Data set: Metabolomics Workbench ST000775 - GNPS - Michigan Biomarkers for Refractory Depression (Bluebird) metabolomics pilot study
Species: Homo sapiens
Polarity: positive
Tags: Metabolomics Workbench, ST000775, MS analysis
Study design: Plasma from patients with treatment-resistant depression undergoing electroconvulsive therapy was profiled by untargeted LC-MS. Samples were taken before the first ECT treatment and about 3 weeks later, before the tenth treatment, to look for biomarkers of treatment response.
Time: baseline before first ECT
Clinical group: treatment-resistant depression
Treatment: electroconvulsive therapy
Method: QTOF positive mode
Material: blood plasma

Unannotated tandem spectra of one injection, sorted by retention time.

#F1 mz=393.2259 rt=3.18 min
abundant (33-100%): m/z 376.2589
less abundant (8-33%): m/z 149.0239
low abundance (0-8%): m/z 393.2307 293.1840 151.0293

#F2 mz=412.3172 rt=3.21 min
abundant (33-100%): m/z 217.0174 218.0212 275.2573
less abundant (8-33%): m/z 100.1129 293.0048 412.3202 232.9811 377.3374 395.2698 352.3453 330.2530 149.0210
low abundance (0-8%): m/z 352.3101 395.3018

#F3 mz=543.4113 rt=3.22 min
abundant (33-100%): m/z 245.1533 483.2154 439.1921
less abundant (8-33%): m/z 481.2322 439.2132 217.0183 321.2519 100.1121 321.2310 490.4307 462.4286 259.0640 349.1964 195.0429

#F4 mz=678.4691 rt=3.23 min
abundant (33-100%): m/z 678.4670 618.1802
less abundant (8-33%): m/z 184.0732 617.1813

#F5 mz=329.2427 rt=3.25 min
abundant (33-100%): m/z 329.2410
less abundant (8-33%): m/z 312.2998
low abundance (0-8%): m/z 62.0631 311.2972 98.9828 311.3233 294.2134 287.2278 195.0395 79.0644 95.0847

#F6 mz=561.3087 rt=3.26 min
abundant (33-100%): m/z 217.0171
less abundant (8-33%): m/z 561.3071 367.2780

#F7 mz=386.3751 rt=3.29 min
abundant (33-100%): m/z 59.0627 386.3732
less abundant (8-33%): m/z 228.1942
low abundance (0-8%): m/z 163.1501

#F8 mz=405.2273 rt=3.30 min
abundant (33-100%): m/z 405.2322
less abundant (8-33%): m/z 345.2162 323.2285 195.0391
low abundance (0-8%): m/z 217.0232 364.2725 364.2281 279.2404 127.1102 121.0999 116.9647 59.0668 85.0685 370.2579

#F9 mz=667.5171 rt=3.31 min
abundant (33-100%): m/z 667.5205 323.2255 607.4965
less abundant (8-33%): m/z 309.2100 383.2466
low abundance (0-8%): m/z 341.2391 327.2262 88.0751 473.3600 609.4050

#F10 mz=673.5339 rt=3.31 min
abundant (33-100%): m/z 329.2428 673.5372
less abundant (8-33%): m/z 367.2845 613.5026
low abundance (0-8%): m/z 389.2532

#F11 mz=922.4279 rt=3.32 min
abundant (33-100%): m/z 922.4313 638.1586
less abundant (8-33%): m/z 656.1675 594.1697
low abundance (0-8%): m/z 521.1447

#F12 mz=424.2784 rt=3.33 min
abundant (33-100%): m/z 323.2266
less abundant (8-33%): m/z 341.2335 383.2388 424.2734 149.0228 237.1476
low abundance (0-8%): m/z 239.1519 407.2399 407.3257 383.2684 239.1662 89.0615 364.1954 364.2546

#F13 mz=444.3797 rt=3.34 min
abundant (33-100%): m/z 444.3780 59.0630
less abundant (8-33%): m/z 324.2274 323.2260
low abundance (0-8%): m/z 384.2494 311.1984 310.2120 100.1124 342.2400

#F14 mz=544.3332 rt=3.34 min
abundant (33-100%): m/z 217.0176 544.3348 350.2990

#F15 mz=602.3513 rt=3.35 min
abundant (33-100%): m/z 602.3525
less abundant (8-33%): m/z 217.0172 408.3093 221.1721 250.1747
low abundance (0-8%): m/z 362.3062 482.2192 266.1701 219.1749 384.2009 220.1685 248.1636 294.1586 500.2309

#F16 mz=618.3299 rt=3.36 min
abundant (33-100%): m/z 618.3280
less abundant (8-33%): m/z 559.1629
low abundance (0-8%): m/z 558.1620 454.1770 500.1732 557.1682

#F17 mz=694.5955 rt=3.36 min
abundant (33-100%): m/z 579.5334
less abundant (8-33%): m/z 500.3806
low abundance (0-8%): m/z 350.2992

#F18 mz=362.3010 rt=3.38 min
abundant (33-100%): m/z 327.2912 345.3007
less abundant (8-33%): m/z 253.2534 327.2411
low abundance (0-8%): m/z 260.9564 85.1007 241.9957 71.0839 83.0876 95.0852 123.1147

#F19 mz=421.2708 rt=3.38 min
abundant (33-100%): m/z 421.2747 169.0246 112.9992
less abundant (8-33%): m/z 256.9989 338.9554 116.9656 59.0629 361.0632
low abundance (0-8%): m/z 256.9663 300.9867 88.0743 338.9866 262.9767

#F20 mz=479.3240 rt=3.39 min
abundant (33-100%): m/z 479.3279 59.0623
less abundant (8-33%): m/z 461.3765 443.3685 461.4007 195.0376
low abundance (0-8%): m/z 314.9809 176.0756 425.3567 404.3615 140.0796 371.1096 113.0788 164.0791

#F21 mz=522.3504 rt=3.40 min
abundant (33-100%): m/z 522.3573 195.0355 505.4271
less abundant (8-33%): m/z 184.0731 505.4779 429.0824
low abundance (0-8%): m/z 469.4138 249.1854

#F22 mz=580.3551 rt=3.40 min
abundant (33-100%): m/z 195.0361
less abundant (8-33%): m/z 116.9704
low abundance (0-8%): m/z 184.0746 580.3499

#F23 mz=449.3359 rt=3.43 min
abundant (33-100%): m/z 449.3398 59.0631
low abundance (0-8%): m/z 195.0345 431.3558 356.0740

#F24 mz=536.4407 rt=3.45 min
abundant (33-100%): m/z 478.3893 536.4433
less abundant (8-33%): m/z 460.3751 442.3644
low abundance (0-8%): m/z 59.0622 414.3701

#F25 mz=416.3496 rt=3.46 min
abundant (33-100%): m/z 398.3379 399.2489 316.2984
less abundant (8-33%): m/z 399.3517 281.2439
low abundance (0-8%): m/z 381.2952 381.3329 363.3717 299.1621 399.3241 101.0617 199.0718 381.3174 381.3770

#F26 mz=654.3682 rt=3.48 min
abundant (33-100%): m/z 637.3397
less abundant (8-33%): m/z 581.2720 654.3644
low abundance (0-8%): m/z 353.1872

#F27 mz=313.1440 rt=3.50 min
abundant (33-100%): m/z 149.0244 91.0549
less abundant (8-33%): m/z 205.0888 118.0852 119.0878
low abundance (0-8%): m/z 121.0304 271.9536 65.0419

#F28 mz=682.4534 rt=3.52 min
abundant (33-100%): m/z 682.4565
less abundant (8-33%): m/z 665.4683 622.1825 59.0627 637.3339
low abundance (0-8%): m/z 581.2706 674.0192 553.3481 609.3973 622.3439 578.1882 581.3025 553.3162 195.0338

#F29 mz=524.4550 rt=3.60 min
abundant (33-100%): m/z 524.4517 507.4280 184.0734
less abundant (8-33%): m/z 506.3602 471.4191 104.1091
low abundance (0-8%): m/z 489.4226 447.3074 133.0882 507.3947 257.1194 89.0621 125.0009 195.0372

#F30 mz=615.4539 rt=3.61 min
abundant (33-100%): m/z 615.4565
less abundant (8-33%): m/z 606.9431 556.1686 282.2508 281.2477 598.5212
low abundance (0-8%): m/z 318.2732 557.1632 317.2668 133.0855 264.2395 300.2595 263.2385 415.2546

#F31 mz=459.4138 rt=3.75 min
abundant (33-100%): m/z 459.4163 59.0627
less abundant (8-33%): m/z 398.9866 339.2181 338.9646 325.2364 256.9630 232.9839 442.3065 195.0297 424.3839 399.2899 442.2499 371.1955

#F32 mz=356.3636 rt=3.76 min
abundant (33-100%): m/z 59.0631 356.3627
less abundant (8-33%): m/z 298.3132 249.1777 339.2666 253.1347 161.0930
low abundance (0-8%): m/z 339.3348 321.1677

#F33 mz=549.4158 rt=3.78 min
abundant (33-100%): m/z 549.4167 540.9006
less abundant (8-33%): m/z 195.0352 532.4634 540.8804 531.3037 221.1287 487.7963 485.4147
low abundance (0-8%): m/z 314.2749 514.4383 489.2492 265.1691 317.1098

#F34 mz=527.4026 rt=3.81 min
abundant (33-100%): m/z 527.4100 328.2008 510.4164
less abundant (8-33%): m/z 133.0891 333.1668 492.4177 89.0577 134.0909 239.1476 177.1113
low abundance (0-8%): m/z 55.0537

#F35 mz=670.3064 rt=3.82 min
abundant (33-100%): m/z 653.2849
less abundant (8-33%): m/z 597.2260 670.3143 541.1638
low abundance (0-8%): m/z 653.3510 653.3818

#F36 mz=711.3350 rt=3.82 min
abundant (33-100%): m/z 711.3354 651.1261
less abundant (8-33%): m/z 651.1569 426.3012
low abundance (0-8%): m/z 59.0637 615.1638 693.5870 531.2107 427.3145 100.1110 615.1848 513.2086

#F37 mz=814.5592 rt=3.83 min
abundant (33-100%): m/z 814.5548
less abundant (8-33%): m/z 796.5452 184.0730
low abundance (0-8%): m/z 754.2852

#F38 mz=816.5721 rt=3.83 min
abundant (33-100%): m/z 816.5699
less abundant (8-33%): m/z 798.5638 184.0733
low abundance (0-8%): m/z 676.4459 813.9758 716.4814 780.5456 716.5128

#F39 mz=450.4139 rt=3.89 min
abundant (33-100%): m/z 347.3145 433.3845 450.4103
less abundant (8-33%): m/z 59.0630 151.0971 433.1514 341.0551
low abundance (0-8%): m/z 433.2133 89.0606 329.3045 133.0848 415.3459 415.3665

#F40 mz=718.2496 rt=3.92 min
abundant (33-100%): m/z 701.2266
less abundant (8-33%): m/z 645.1643
low abundance (0-8%): m/z 589.1102

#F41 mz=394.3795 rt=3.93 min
abundant (33-100%): m/z 59.0627 394.3807
less abundant (8-33%): m/z 293.0012 377.3267 232.9793 195.1202
low abundance (0-8%): m/z 377.2610 229.9328

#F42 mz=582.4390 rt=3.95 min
abundant (33-100%): m/z 582.4351
less abundant (8-33%): m/z 88.0787 564.4531 565.4710 477.3799
low abundance (0-8%): m/z 477.4063 195.0423 477.4179 547.4885 347.3528 83.0933 133.0885 59.0643 457.3818

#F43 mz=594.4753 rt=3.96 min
abundant (33-100%): m/z 594.4745 279.2331 559.4718 577.4767
less abundant (8-33%): m/z 477.3856 541.4759 100.1133 541.4583 477.4067 405.3719 559.5177 261.2241
low abundance (0-8%): m/z 513.4774 495.3921

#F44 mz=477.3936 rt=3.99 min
abundant (33-100%): m/z 435.1678 229.0026 477.3936
less abundant (8-33%): m/z 183.0420 165.0318 379.1154
low abundance (0-8%): m/z 117.0114 417.1643 59.0634 459.3683 379.0926

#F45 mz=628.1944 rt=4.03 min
abundant (33-100%): m/z 371.1006 355.0694 628.1965
less abundant (8-33%): m/z 445.1213 223.0640 281.0516 266.9992 341.0192 429.0881
low abundance (0-8%): m/z 297.0836 593.1593 207.0325 611.1710

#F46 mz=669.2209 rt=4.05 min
abundant (33-100%): m/z 669.2189
less abundant (8-33%): m/z 59.0628 616.1730
low abundance (0-8%): m/z 548.9760 557.1545 652.1604 651.5064 633.1836 609.3436 195.0296 625.1556 500.8636 652.4532 652.4776

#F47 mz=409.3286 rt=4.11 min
abundant (33-100%): m/z 409.3295 149.0234 392.2905
less abundant (8-33%): m/z 150.0277 167.0343
low abundance (0-8%): m/z 280.1656 168.0358

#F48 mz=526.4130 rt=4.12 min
abundant (33-100%): m/z 327.2040 509.4081
less abundant (8-33%): m/z 133.0877 88.0748 177.1155 283.1679 221.1583
low abundance (0-8%): m/z 331.2415 491.3679 89.0605 221.1363 184.0783 327.2376 326.1790

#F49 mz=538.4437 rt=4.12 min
abundant (33-100%): m/z 538.4473
less abundant (8-33%): m/z 100.1133 281.0493 223.0622
low abundance (0-8%): m/z 521.1093 536.7210 299.0627 521.3733 299.0775 195.0380 207.0251 207.0413 83.0832

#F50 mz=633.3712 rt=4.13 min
abundant (33-100%): m/z 616.1744 571.1746
less abundant (8-33%): m/z 498.1446 195.0360 555.1377 560.1510
low abundance (0-8%): m/z 615.1540 557.1772 615.1830 556.1677

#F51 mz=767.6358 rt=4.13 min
abundant (33-100%): m/z 483.3567 767.6356 750.6111
less abundant (8-33%): m/z 175.1328 233.1746
low abundance (0-8%): m/z 117.0923 291.2165

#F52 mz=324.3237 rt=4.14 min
abundant (33-100%): m/z 324.3280 279.0896
less abundant (8-33%): m/z 116.9658 201.0449 237.0881 307.2637 129.1020 307.1128 159.0349 307.2947 212.1933 87.0509 263.9191 195.0443

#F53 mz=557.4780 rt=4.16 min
abundant (33-100%): m/z 557.4761 437.4204 357.0675
less abundant (8-33%): m/z 371.2357 522.4280 497.3288 419.4188 195.0342 373.0939 100.1106 59.0633 195.0487
low abundance (0-8%): m/z 134.0932 465.4330

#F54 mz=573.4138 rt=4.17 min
abundant (33-100%): m/z 195.0341 59.0614
less abundant (8-33%): m/z 513.3260 556.4758 182.1927 513.2461 275.1996
low abundance (0-8%): m/z 556.5300

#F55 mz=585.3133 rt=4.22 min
abundant (33-100%): m/z 195.0353
less abundant (8-33%): m/z 585.3064 116.9695

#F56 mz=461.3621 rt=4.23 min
abundant (33-100%): m/z 461.3571
less abundant (8-33%): m/z 443.3489 401.3414 419.3423 153.0527 373.3015 419.3607
low abundance (0-8%): m/z 187.1496 280.9372 400.9727 296.9807 443.3795 137.0586 183.0674

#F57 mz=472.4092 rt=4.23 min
abundant (33-100%): m/z 472.4135 59.0631
less abundant (8-33%): m/z 409.4144 409.4014 391.3979 437.3954 413.2685 437.2449
low abundance (0-8%): m/z 455.2604 413.2455 455.4011 149.0182

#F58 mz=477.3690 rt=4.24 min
abundant (33-100%): m/z 59.0620 195.0336
less abundant (8-33%): m/z 315.1672 417.1566 395.3152 460.3018 445.3669 356.9995 228.9941 441.3210 435.1521

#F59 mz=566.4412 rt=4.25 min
abundant (33-100%): m/z 369.3538 566.4366 372.0585
less abundant (8-33%): m/z 479.3706 371.0508 195.0349 419.3565 196.0391
low abundance (0-8%): m/z 531.4687 287.2726

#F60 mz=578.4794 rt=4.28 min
abundant (33-100%): m/z 561.4864 578.4760 479.3694
less abundant (8-33%): m/z 543.4807 525.4758 461.3709 419.3566
low abundance (0-8%): m/z 417.3551 100.1128
